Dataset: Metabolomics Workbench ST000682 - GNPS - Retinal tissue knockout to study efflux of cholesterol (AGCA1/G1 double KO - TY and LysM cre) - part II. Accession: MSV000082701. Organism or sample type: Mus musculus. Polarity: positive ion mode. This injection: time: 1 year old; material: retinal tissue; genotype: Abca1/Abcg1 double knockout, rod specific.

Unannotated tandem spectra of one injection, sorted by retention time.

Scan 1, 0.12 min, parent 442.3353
59.0534 <7>  175.1285 <6>  233.1770 <3>  277.0060 <3>  279.0985 <2>  301.1411 <100>  337.1096 <3>  337.2132 <11>  352.2050 <6>  352.2391 <14>  352.2780 <5>  407.3083 <2>  425.3088 <20>  442.3396 <15>

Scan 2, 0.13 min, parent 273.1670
59.0631 <24>  121.0214 <9>  133.1031 <3>  149.0239 <52>  149.0607 <21>  205.1146 <4>  251.0536 <5>  251.1196 <41>  251.1861 <56>  273.1680 <100>

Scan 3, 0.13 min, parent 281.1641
57.0710 <3>  121.0253 <5>  122.0357 <8>  123.0350 <7>  149.0226 <64>  149.0630 <2>  150.0260 <88>  151.0277 <100>  177.0551 <2>  206.0855 <6>  207.0915 <12>  211.1180 <2>  251.1129 <3>  251.1453 <7>  251.2068 <3>  273.1658 <38>  281.1636 <15>

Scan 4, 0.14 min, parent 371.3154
59.0626 <100>  129.0589 <6>  147.0714 <6>  149.0228 <14>  150.0241 <28>  151.0261 <25>  175.1303 <7>  203.1294 <6>  206.0921 <4>  241.1797 <4>  273.1707 <30>  281.1811 <4>  309.2328 <19>  319.2099 <4>  337.2235 <57>  354.1328 <4>  354.1833 <5>  354.2304 <4>  354.2505 <31>  354.2812 <3>  354.3443 <10>  355.2266 <6>

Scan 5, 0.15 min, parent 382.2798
59.0523 <34>  87.0463 <24>  115.0778 <36>  149.0239 <24>  173.1151 <22>  195.1206 <42>  203.1273 <38>  231.1553 <42>  251.0519 <76>  337.2241 <67>  339.0022 <43>  347.2374 <27>  354.1943 <32>  354.2514 <67>  356.9804 <46>  363.3071 <39>  371.1977 <49>  380.2405 <21>  380.2615 <20>  380.2721 <59>  380.3239 <21>  382.2779 <100>

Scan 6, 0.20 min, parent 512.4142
59.0585 <2>  89.0562 <2>  101.0547 <3>  133.0785 <22>  177.1019 <14>  217.1346 <5>  221.1259 <3>  239.1303 <3>  283.1568 <5>  327.1840 <100>  477.1990 <2>  495.2256 <3>  495.3005 <2>  495.3664 <21>

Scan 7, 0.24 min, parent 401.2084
59.0600 <100>  88.1080 <45>  89.1135 <14>  137.0850 <4>  230.9298 <8>  250.9622 <12>  272.9402 <5>  296.9373 <42>  297.1476 <8>  298.9202 <5>  301.1349 <5>  314.9505 <27>  314.9850 <6>  329.1664 <3>  340.9414 <8>  341.0756 <44>  355.1893 <25>  358.9236 <5>  383.2718 <4>  383.3091 <5>  384.2104 <5>

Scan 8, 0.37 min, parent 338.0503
114.8930 <3>  125.0001 <3>  184.0717 <18>  201.9333 <15>  203.9305 <13>  258.1098 <100>

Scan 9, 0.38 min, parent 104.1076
58.0650 <64>  59.0721 <6>  60.0807 <100>

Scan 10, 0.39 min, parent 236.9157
136.9399 <44>  138.9379 <100>  156.0401 <2>  170.0321 <3>  236.9160 <11>

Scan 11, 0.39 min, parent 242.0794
112.8919 <3>  114.8923 <2>  136.9394 <21>  138.9372 <100>  156.0402 <3>  170.0314 <3>  170.0872 <2>  183.0049 <3>  236.9148 <28>  242.0791 <8>

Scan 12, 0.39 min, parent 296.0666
104.1058 <9>  114.8913 <34>  136.9430 <20>  137.9400 <12>  138.9376 <100>  139.0119 <4>  149.0208 <71>  156.0405 <7>  170.0290 <9>  183.0088 <14>  184.0165 <4>  186.8341 <7>  188.8226 <7>  198.0908 <5>  205.0823 <5>  213.9737 <7>  236.9169 <85>  236.9886 <14>  242.0819 <34>  242.1802 <8>  242.2725 <5>  296.0645 <71>

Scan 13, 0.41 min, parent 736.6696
136.9404 <17>  218.9429 <37>  234.9168 <70>  268.8293 <26>  284.8039 <25>  292.8749 <71>  294.8723 <14>  308.8482 <50>  310.8488 <19>  316.9195 <94>  332.8929 <68>  414.8934 <56>  442.7357 <17>  464.7849 <71>  480.9329 <16>  496.9080 <24>  512.8725 <100>  540.7057 <27>  562.7620 <75>  610.8477 <73>  638.6873 <29>  660.7413 <51>

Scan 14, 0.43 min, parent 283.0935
135.0773 <3>  136.9397 <100>  218.9441 <43>  218.9954 <2>  283.0949 <30>

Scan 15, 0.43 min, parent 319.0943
94.9287 <2>  122.9238 <3>  136.9402 <37>  138.9380 <57>  202.9691 <3>  218.9432 <29>  220.9018 <4>  220.9396 <23>  234.9166 <5>  236.9157 <11>  274.9087 <3>  283.0960 <4>  283.1294 <3>  294.8728 <2>  294.9319 <2>  295.0133 <11>  295.1025 <2>  295.1260 <3>  300.9460 <11>  301.1003 <2>  301.1410 <10>  319.0956 <100>

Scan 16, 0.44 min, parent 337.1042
136.9384 <11>  138.9382 <38>  140.9357 <5>  218.9425 <17>  220.9001 <4>  220.9411 <19>  234.9175 <5>  236.9155 <21>  238.9141 <11>  274.9095 <3>  283.1010 <3>  292.8792 <2>  295.0139 <7>  295.1269 <2>  300.9480 <6>  301.1450 <7>  318.9176 <15>  319.0949 <100>  337.1052 <70>

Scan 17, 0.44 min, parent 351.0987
136.9383 <7>  138.9377 <19>  140.9368 <5>  178.8741 <3>  218.9424 <15>  220.9026 <4>  220.9411 <14>  234.9243 <6>  236.9150 <20>  238.9107 <9>  253.0872 <4>  274.9184 <3>  295.0139 <6>  300.9398 <3>  300.9556 <5>  301.1399 <11>  318.9180 <19>  319.0973 <100>  336.8885 <5>  337.1045 <99>  337.1825 <3>  351.0995 <69>

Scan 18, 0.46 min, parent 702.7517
136.9411 <12>  176.8745 <14>  218.9420 <23>  234.9161 <56>  308.8453 <15>  310.8464 <14>  316.9157 <54>  332.8947 <71>  334.8936 <17>  392.9037 <17>  414.8979 <23>  425.1316 <18>  430.8695 <20>  490.8272 <14>  496.8942 <23>  506.7932 <19>  512.8802 <18>  528.8424 <51>  594.8720 <37>  626.8198 <40>  687.2629 <100>  692.8383 <24>

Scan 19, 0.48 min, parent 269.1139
137.0678 <9>  165.0928 <9>  174.1525 <7>  192.1560 <16>  195.1382 <26>  213.1395 <6>  213.1557 <7>  230.1134 <6>  230.1253 <12>  230.1718 <5>  249.1824 <10>  251.1581 <5>  255.0634 <17>  255.0991 <55>  255.1375 <19>  255.1577 <12>  267.0630 <5>  267.0994 <100>  267.1309 <18>  267.1558 <20>  267.1700 <7>  269.1107 <45>

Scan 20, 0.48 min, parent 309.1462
112.8953 <9>  136.9396 <6>  157.0493 <6>  185.0389 <2>  195.1378 <4>  203.0925 <3>  210.8716 <5>  255.1013 <7>  267.0664 <2>  267.0976 <12>  267.1317 <4>  267.1515 <3>  269.0670 <4>  269.1122 <9>  269.1351 <6>  269.1575 <5>  277.0451 <3>  277.0844 <100>  277.1595 <3>  277.1796 <3>  309.1484 <19>

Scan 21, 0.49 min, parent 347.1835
136.9361 <6>  157.0517 <5>  166.9521 <7>  230.1137 <6>  255.0960 <10>  265.1120 <6>  267.0938 <9>  267.1459 <10>  269.0980 <6>  269.1206 <9>  269.1484 <6>  277.0851 <97>  308.8536 <9>  309.1043 <29>  309.1227 <5>  309.1471 <41>  309.2157 <6>  327.0821 <26>  327.1218 <100>  327.1489 <20>  327.1776 <10>  347.1832 <72>

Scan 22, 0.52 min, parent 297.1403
59.0613 <9>  133.0648 <100>  135.0818 <13>  149.0231 <49>  150.0262 <56>  151.0284 <29>  163.0730 <37>  189.1333 <7>  205.0876 <11>  206.0872 <11>  239.1188 <7>  239.1436 <18>  239.1705 <8>  253.1560 <6>  267.1472 <7>  279.1575 <13>  279.2320 <10>  281.1113 <37>  281.1472 <59>  281.1701 <10>  285.1187 <50>  285.1631 <19>

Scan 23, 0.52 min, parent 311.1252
114.8932 <15>  133.0635 <18>  149.0244 <17>  150.0236 <14>  150.0354 <13>  151.0301 <18>  237.1146 <15>  255.1236 <18>  268.1939 <14>  280.1577 <22>  281.1328 <26>  281.1444 <14>  285.1106 <26>  285.1323 <18>  296.9314 <24>  297.1078 <32>  297.1478 <56>  297.2149 <40>  303.1057 <100>  303.1416 <38>  303.2442 <18>  311.1261 <72>

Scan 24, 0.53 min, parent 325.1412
59.0620 <17>  69.0352 <5>  112.8985 <5>  147.1157 <5>  151.1350 <5>  160.9185 <5>  163.1490 <7>  165.1454 <7>  175.1243 <15>  176.1265 <10>  197.1238 <7>  209.0592 <6>  220.1219 <6>  237.1941 <8>  281.1785 <6>  315.0904 <100>  315.1366 <20>  315.1530 <21>  315.1860 <26>  315.2036 <7>  315.2236 <7>  325.1404 <70>

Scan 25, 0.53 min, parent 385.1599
59.0618 <12>  114.8883 <6>  136.9420 <12>  226.1760 <5>  280.1789 <5>  281.1803 <16>  281.2011 <5>  295.2077 <6>  298.2224 <8>  303.1079 <17>  308.2077 <5>  315.0845 <53>  315.1159 <10>  315.1622 <34>  315.2209 <9>  325.1091 <28>  325.1405 <55>  325.1804 <13>  325.1985 <8>  325.2450 <100>  325.2804 <6>  385.1588 <35>

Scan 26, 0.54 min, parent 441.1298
119.0860 <3>  129.0559 <3>  133.0638 <3>  147.0647 <4>  267.1250 <5>  281.1125 <3>  281.1851 <3>  315.0918 <3>  315.1241 <4>  325.1380 <7>  325.1573 <7>  325.2482 <16>  385.1491 <4>  385.1687 <7>  385.1985 <4>  385.2653 <3>  385.2927 <3>  387.1063 <4>  387.1801 <100>  387.2317 <5>  387.2611 <4>  441.1335 <27>

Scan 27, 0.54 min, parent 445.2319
59.0624 <62>  194.1199 <5>  249.1143 <3>  267.1242 <6>  281.1039 <3>  281.1832 <5>  315.0804 <9>  315.1434 <3>  325.1466 <9>  325.2497 <17>  369.1768 <3>  385.1626 <16>  385.1946 <3>  387.0971 <3>  387.1797 <100>  387.2287 <3>  387.2515 <3>  441.1334 <29>  441.1848 <13>  441.2201 <4>  441.2609 <4>  445.2349 <79>

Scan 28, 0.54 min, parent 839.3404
387.1797 <2>  425.1359 <28>  445.2280 <2>  453.1667 <100>  469.1635 <3>  839.3392 <17>

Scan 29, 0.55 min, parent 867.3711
425.1378 <3>  451.7299 <6>  453.1668 <100>  454.0578 <17>  454.2529 <6>  454.3949 <24>  454.7212 <30>  454.8839 <9>  455.0639 <10>  839.3417 <2>  867.3710 <40>

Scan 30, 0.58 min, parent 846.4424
119.0852 <13>  135.0799 <5>  281.1380 <13>  295.1170 <4>  397.2008 <4>  413.8949 <2>  415.2099 <100>  432.2368 <56>  453.1673 <2>  846.4406 <40>
